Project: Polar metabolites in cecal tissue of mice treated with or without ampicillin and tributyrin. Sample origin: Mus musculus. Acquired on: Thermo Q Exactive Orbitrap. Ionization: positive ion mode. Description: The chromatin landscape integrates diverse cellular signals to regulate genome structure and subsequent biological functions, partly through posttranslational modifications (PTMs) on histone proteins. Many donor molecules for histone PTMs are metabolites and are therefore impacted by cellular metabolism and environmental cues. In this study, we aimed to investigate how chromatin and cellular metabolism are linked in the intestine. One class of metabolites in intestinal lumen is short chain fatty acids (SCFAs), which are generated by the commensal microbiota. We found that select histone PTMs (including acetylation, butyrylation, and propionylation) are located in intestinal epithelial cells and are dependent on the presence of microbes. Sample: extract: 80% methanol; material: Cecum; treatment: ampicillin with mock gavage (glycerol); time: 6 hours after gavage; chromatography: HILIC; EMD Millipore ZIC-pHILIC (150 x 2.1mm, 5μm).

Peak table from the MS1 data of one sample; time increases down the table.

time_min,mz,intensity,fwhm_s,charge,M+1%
2.70,127.075,1.0e5,29,-,-
2.70,134.081,9.9e4,23,-,-
2.70,149.023,9.0e4,9,-,-
2.70,255.219,8.7e4,16,-,-
2.70,253.128,8.2e4,14,-,-
2.70,223.096,8.0e4,7,-,-
2.70,286.186,7.8e4,9,-,-
2.70,109.076,5.8e4,11,-,-
2.70,263.186,5.3e4,13,-,-
2.70,132.077,5.2e4,22,-,-
2.70,112.087,4.9e4,32,-,-
2.70,233.149,4.7e4,9,-,-
2.70,260.186,4.7e4,9,-,-
2.70,243.170,4.6e4,7,-,-
2.70,717.588,2.9e5,27,-,-
2.70,620.392,1.6e5,13,-,-
2.70,842.583,1.2e5,7,-,-
2.70,562.347,1.0e5,9,-,-
2.73,185.128,5.2e5,16,1,11
2.73,199.108,3.1e5,7,-,-
2.73,74.060,2.7e5,18,-,-
2.73,258.279,2.2e5,14,-,-
2.73,313.237,2.0e5,11,1,22
2.73,188.164,1.4e5,9,-,-
2.73,286.147,1.0e5,9,-,-
2.73,163.039,1.0e5,7,-,-
2.73,243.159,1.0e5,13,-,-
2.73,370.259,8.2e4,16,-,-
2.73,93.070,7.3e4,14,-,-
2.73,341.353,7.0e4,11,-,-
2.73,189.123,6.7e4,9,-,-
2.73,292.133,6.7e4,9,-,-
2.73,243.207,6.6e4,9,-,-
2.73,311.221,6.1e4,30,-,-
2.73,154.123,4.5e4,20,-,-
2.73,456.406,5.2e5,12,1,30
2.73,480.405,5.0e5,13,1,34
2.73,783.634,2.7e5,12,-,-
2.73,506.318,2.4e5,14,-,-
2.73,742.635,2.3e5,13,-,-
